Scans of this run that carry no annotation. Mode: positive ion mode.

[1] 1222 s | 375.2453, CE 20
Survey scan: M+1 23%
375.245 100
249.116 1
134.089 1
157.059 1

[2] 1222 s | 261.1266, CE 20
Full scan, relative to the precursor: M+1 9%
261.127 100
53.095 2
60.675 2
71.734 2
103.791 2
123.352 2
127.237 2
165.407 2
183.146 2
184.662 2
198.325 2

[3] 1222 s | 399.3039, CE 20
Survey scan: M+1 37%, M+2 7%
399.303 100
46.065 51
142.937 10
71.082 9
297.277 7
321.126 6
184.976 5
181.906 2
296.846 2
318.787 2
319.329 2

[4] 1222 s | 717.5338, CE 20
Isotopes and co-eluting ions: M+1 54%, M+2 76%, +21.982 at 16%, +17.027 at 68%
717.530 100
349.194 41
351.210 34
715.507 24
348.181 21
45.032 19
349.228 18
333.198 16
169.047 16
350.233 15
347.178 12
405.305 11
195.060 10
715.424 10
199.142 10
216.147 10
632.454 10
437.222 9
159.113 9
593.446 8
627.473 8
286.120 7
556.524 7
715.651 6
503.256 6
699.517 6
643.578 6
651.490 6
715.559 6
352.214 5
195.092 5
158.027 4
349.101 3
129.014 2
133.914 2
330.322 2

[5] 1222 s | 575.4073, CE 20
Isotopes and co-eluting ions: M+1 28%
575.404 100
573.421 18
129.986 14
270.239 13
116.990 11
136.048 11
262.256 10
464.384 10
515.472 9
465.380 7
472.323 6
92.052 2
157.038 2
177.859 2
195.220 2
244.068 2
330.982 2
422.766 2
431.288 2
463.730 2
478.938 2
481.335 2
488.486 2
506.961 2
546.904 2
547.374 2
567.434 2

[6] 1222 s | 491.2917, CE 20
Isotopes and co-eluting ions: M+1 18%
491.291 100
426.394 19
383.177 13
445.289 13
489.400 8
407.092 4
57.049 4
253.841 4
255.984 4
265.757 4
296.088 4
344.759 4
420.184 4
445.186 4

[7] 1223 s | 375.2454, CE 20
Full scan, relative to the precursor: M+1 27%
375.246 100
89.059 1
185.091 1
187.068 1
297.231 1
134.936 1
297.247 1

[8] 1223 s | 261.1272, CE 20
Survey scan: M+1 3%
261.127 100
41.038 14
191.805 3
229.051 3
229.894 3

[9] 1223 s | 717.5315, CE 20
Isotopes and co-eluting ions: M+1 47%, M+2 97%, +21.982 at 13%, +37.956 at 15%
717.534 100
349.229 39
350.199 27
319.218 23
333.195 22
351.207 22
244.159 19
349.191 17
335.212 15
173.129 15
189.161 15
142.937 13
347.180 13
336.220 12
715.527 12
195.095 12
247.238 12
315.188 12
133.084 12
83.085 11
317.197 11
715.516 11
427.274 10
278.127 10
351.227 10
650.440 9
671.552 9
672.917 9
295.224 8
318.204 8
331.183 8
602.294 8
715.483 8
348.208 8
647.547 8
631.467 8

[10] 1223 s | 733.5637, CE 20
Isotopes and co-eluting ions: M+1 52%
733.564 100
365.227 97
367.201 34
731.569 30
731.545 20
127.144 17
70.064 16
366.230 15
731.964 14
542.365 13
731.517 12
551.485 11
602.458 11
365.184 10
321.236 10
349.231 9
731.455 9
731.484 9
124.996 8
669.506 8
184.075 8
333.193 7
432.094 7
537.476 6
618.931 6
369.344 6
366.187 5
475.333 5
151.145 3
369.049 3
368.184 3
70.897 2
99.850 2
118.869 2
309.182 2
584.771 2

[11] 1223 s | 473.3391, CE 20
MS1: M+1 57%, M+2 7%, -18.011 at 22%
473.341 100
173.077 37
305.148 34
415.151 32
415.347 31
135.001 29
333.127 27
60.044 24
52.038 8
95.035 8
183.040 8
253.851 8
303.030 8
415.378 8
443.728 8
450.287 8
453.348 8

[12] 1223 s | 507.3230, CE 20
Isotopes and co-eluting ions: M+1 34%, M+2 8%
507.323 100
421.216 21
250.252 20
156.073 17
183.095 17
367.130 13
461.354 12
229.179 10
439.144 10
505.294 10
94.857 4
182.139 4
251.737 4
271.191 4
291.731 4
317.903 4
362.869 4
413.260 4
484.866 4

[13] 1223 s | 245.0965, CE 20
245.100 100
46.064 97
49.385 13
53.230 13
53.755 13
73.978 13
78.031 13
139.374 13
159.256 13
161.601 13
195.379 13
215.554 13
217.015 13

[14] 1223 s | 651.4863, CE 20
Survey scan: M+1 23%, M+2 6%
651.486 100
283.150 70
649.435 42
264.266 25
284.154 19
149.128 13
309.986 13
586.072 10
402.118 10
409.067 10
467.198 9
649.585 9
158.027 8
632.621 7
649.492 6
649.622 4
53.939 4
58.038 4
80.929 4
104.113 4
217.761 4
364.259 4
379.761 4
459.843 4
473.290 4
474.337 4
536.609 4
546.753 4
564.689 4
602.621 4

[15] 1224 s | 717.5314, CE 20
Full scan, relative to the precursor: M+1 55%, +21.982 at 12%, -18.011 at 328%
717.533 100
349.197 32
349.231 25
351.209 20
352.210 15
715.523 12
715.490 11
139.045 10
45.033 9
203.179 9
410.174 8
129.985 8
653.488 8
565.508 8
461.239 7
348.185 7
423.280 7
435.223 7
561.471 7
281.131 6
317.206 6
627.381 6
647.555 6
370.349 6
648.555 6
700.520 5
248.095 4
559.375 3
715.388 2
210.111 2
249.110 2
334.086 2
350.362 2
380.356 2
472.576 2
483.019 2

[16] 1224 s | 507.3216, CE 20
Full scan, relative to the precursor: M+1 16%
507.322 100
142.058 12
448.904 8
179.100 8
207.103 7
371.155 7
243.116 5
322.188 5
200.117 3
451.314 2
45.073 2
72.984 2
92.122 2
126.872 2
187.856 2
193.975 2
210.786 2
234.814 2
282.826 2
286.224 2
336.129 2
411.875 2
413.155 2
439.704 2
443.854 2
496.123 2

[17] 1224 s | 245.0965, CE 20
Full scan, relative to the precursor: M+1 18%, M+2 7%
245.097 100
184.963 86
58.069 59
106.125 15
153.198 15

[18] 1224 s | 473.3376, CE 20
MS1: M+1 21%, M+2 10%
473.338 100
46.064 29
413.262 28
406.349 25
142.935 19
268.019 16
82.942 14
172.112 13
140.912 12
350.088 9
404.023 6
88.974 4
204.117 4
296.348 4
338.994 4
347.364 4
378.121 4
399.686 4
413.714 4
421.171 4
436.773 4
439.395 4
444.337 4

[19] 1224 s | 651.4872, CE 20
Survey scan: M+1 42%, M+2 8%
283.148 100
651.489 82
263.254 27
135.000 25
265.268 23
142.937 22
81.029 19
649.435 19
473.335 17
649.453 16
137.015 14
90.975 13
323.176 13
577.518 12
649.533 12
510.559 10
78.911 4
106.021 4
199.817 4
267.029 4
339.271 4
420.010 4
430.381 4
447.796 4
555.768 4
586.567 4
610.867 4

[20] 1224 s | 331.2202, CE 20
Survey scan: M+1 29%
331.220 100
46.064 52
91.052 46
240.264 45
62.031 11
134.868 11
139.034 11
155.177 11
249.746 11
259.213 11
306.939 11

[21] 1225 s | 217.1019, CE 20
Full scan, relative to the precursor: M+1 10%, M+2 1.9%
217.102 100
91.054 87
43.052 22
120.993 22
138.836 20
190.844 20
194.205 20
202.110 20
206.059 20

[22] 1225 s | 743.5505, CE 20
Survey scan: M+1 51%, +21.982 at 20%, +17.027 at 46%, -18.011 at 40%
743.549 100
375.210 76
741.534 69
373.193 66
685.426 34
376.214 33
184.069 31
369.347 27
697.479 17
165.161 16
305.169 16
191.103 15
333.199 15
191.068 15
378.229 14
377.223 13
686.430 13
741.494 13
461.314 12
508.543 11
239.233 11
702.546 11
503.298 11
278.217 9
703.551 9
741.602 9
374.223 9
357.185 9
552.334 9
219.134 8
355.186 8
356.190 8
415.144 8
547.422 8
615.444 7
464.381 7

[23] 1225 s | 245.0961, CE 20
245.095 100
55.019 82
69.069 55
55.905 12
90.191 12
111.892 12
152.118 12
171.692 12
179.241 12

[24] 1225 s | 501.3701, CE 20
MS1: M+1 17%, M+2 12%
59.060 100
501.371 44
226.210 20
271.165 13
129.929 4
64.044 3
90.061 3
110.046 3
127.861 3
133.151 3
282.128 3
284.727 3
391.738 3
410.075 3
458.893 3

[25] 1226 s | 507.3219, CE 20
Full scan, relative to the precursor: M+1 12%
507.322 100
381.175 11
211.091 9
305.207 8
505.302 8
270.309 6
125.833 2
137.989 2
159.081 2
242.722 2
325.206 2
352.743 2
476.849 2

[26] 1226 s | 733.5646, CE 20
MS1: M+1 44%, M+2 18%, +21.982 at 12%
733.561 100
365.224 81
367.202 20
571.112 16
366.228 16
195.095 11
185.074 10
731.540 10
67.054 9
136.045 9
699.433 9
59.060 9
365.193 8
675.595 8
369.099 8
475.391 8
133.100 7
267.122 7
40.960 7
413.136 6
481.383 6
538.479 6
731.624 6
367.228 6
240.237 5
361.221 5
731.514 5
531.252 5
181.042 5
184.069 5
554.510 4
578.844 4
479.739 4
592.409 4
593.446 4
622.006 3

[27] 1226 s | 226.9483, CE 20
87.101 100
97.984 100
133.133 100
168.794 100

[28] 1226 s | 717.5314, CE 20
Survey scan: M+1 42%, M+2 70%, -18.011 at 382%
717.535 100
351.208 59
349.233 32
333.205 28
349.190 25
347.181 24
715.598 22
215.139 21
335.216 19
352.219 19
161.131 18
715.514 17
313.288 17
247.271 13
157.098 13
124.998 12
40.959 12
215.176 11
350.202 11
373.360 11
245.226 10
575.428 10
647.545 10
270.973 9
219.202 9
334.203 9
549.690 9
351.236 8
317.206 8
549.484 8
559.435 8
671.496 8
607.469 7
269.205 6
349.257 6
366.160 6

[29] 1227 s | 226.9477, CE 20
90.978 100
41.138 16
53.341 16
65.620 16
72.654 16
91.426 16
117.165 16
127.168 16
136.167 16
144.727 16
146.449 16
157.799 16
176.002 16
191.736 16
197.973 16
200.455 16
214.393 16
219.574 16

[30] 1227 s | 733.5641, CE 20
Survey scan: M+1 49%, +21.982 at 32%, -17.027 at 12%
733.565 100
365.224 37
366.228 12
367.203 11
184.070 10
221.074 10
722.306 10
119.081 8
145.102 7
164.925 7
731.525 7
677.074 7
680.563 7
95.083 7
353.227 7
731.554 7
532.122 6
466.459 5
580.443 5
671.946 5
362.240 5
363.213 4
473.307 4
667.513 4
347.185 4
730.571 4
531.405 3
365.249 3
474.475 2
663.070 2
55.905 2
133.888 2
185.797 2
220.754 2
243.173 2
261.142 2

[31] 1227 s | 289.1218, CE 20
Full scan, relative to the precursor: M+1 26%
289.121 100
104.049 28
142.156 23
92.958 5
136.171 5
144.059 5
165.796 5
181.228 5
198.976 5
231.130 5

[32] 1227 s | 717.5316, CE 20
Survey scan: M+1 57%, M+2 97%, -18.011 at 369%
717.531 100
349.193 41
715.564 24
715.517 20
317.205 20
351.211 18
715.957 13
130.058 12
525.288 11
605.456 10
331.202 9
521.448 9
617.443 9
161.132 8
369.349 8
195.098 7
335.213 7
347.200 7
331.186 6
522.145 6
349.227 5
352.209 5
575.433 5
701.538 4
714.957 4
715.487 4
465.328 4
699.589 4
560.333 4
711.342 3
443.811 2
41.033 2
53.959 2
125.845 2
213.928 2
222.922 2

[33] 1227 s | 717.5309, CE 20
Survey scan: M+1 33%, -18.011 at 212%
717.533 100
349.193 52
351.210 49
715.504 32
351.196 27
423.281 25
715.523 24
207.099 23
629.443 22
648.549 22
150.136 19
335.213 19
439.339 19
223.091 19
348.179 19
649.562 18
195.098 17
239.082 17
527.419 17
715.299 17
557.237 16
652.469 16
277.216 16
333.188 16
247.127 14
414.319 14
600.478 12
349.229 12
382.304 11
526.766 11
575.433 11
699.533 9
332.838 9
335.342 9
349.277 8
452.277 8

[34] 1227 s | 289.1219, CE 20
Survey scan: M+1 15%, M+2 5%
289.120 100
45.033 56
44.910 33
106.147 12
175.802 12
242.017 12

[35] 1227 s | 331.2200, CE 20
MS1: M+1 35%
331.218 100
46.064 41
240.265 38
259.079 35
241.123 25
301.064 21
241.265 19
44.059 8
90.049 8
154.961 8
206.247 8
210.959 8
211.800 8
222.256 8
243.278 8
250.004 8
257.318 8

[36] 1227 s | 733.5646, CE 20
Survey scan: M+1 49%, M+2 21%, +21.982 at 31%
733.565 100
365.222 48
366.226 36
731.563 20
184.072 17
365.195 15
367.204 15
336.216 15
349.229 12
685.524 12
633.519 10
702.484 10
711.382 10
731.518 10
364.220 8
462.316 8
480.332 8
193.042 8
367.243 8
315.196 8
334.207 8
597.156 8
363.205 7
333.205 6
350.226 6
509.331 6
647.460 6
319.219 6
703.554 5
551.117 5
366.263 4
365.243 4
365.268 2
97.906 2
173.807 2
220.231 2

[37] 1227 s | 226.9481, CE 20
90.976 100
70.063 95
56.367 16
95.477 16
103.125 16
129.116 16
134.358 16
145.371 16
152.937 16
155.408 16
159.066 16
193.398 16
205.701 16
207.662 16

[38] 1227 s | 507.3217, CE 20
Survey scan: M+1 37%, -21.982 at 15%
507.321 100
129.987 10
172.069 10
371.161 9
454.891 8
435.221 7
156.075 7
225.107 7
370.148 7
469.329 7
69.056 2
268.712 2
276.889 2
296.867 2
451.068 2

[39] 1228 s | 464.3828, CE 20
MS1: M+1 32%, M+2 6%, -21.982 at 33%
464.383 100
157.058 1
338.154 1
462.424 1
397.161 1
46.066 1
378.194 1
175.834 1
148.960 1
318.108 1

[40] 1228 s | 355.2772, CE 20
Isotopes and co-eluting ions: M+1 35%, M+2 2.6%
355.280 100
58.064 18
178.095 17
41.038 8
178.114 5
49.917 5
184.920 5

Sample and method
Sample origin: Homo sapiens
Instrument: Bruker TIMS tof MS
Preparation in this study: Urine centrifuged, passed through 10 kDa FASP membrane (filtrate and residue collected) or left untreated, water-diluted; reversed-phase C18 LC, Bruker timsTOF/QTOF, positive mode, auto-MS/MS.
Study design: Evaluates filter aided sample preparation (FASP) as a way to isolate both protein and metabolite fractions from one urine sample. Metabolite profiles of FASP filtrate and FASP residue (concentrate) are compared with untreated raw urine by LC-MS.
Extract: FASP filtrate
Material: urine
Sample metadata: factor: Metabolite peak Area; chromatography: Reversed phase; Bruker Intensity Solo 1.8 C18-2 (2.1 × 100 mm 1.8 μm 90 Å)
Project: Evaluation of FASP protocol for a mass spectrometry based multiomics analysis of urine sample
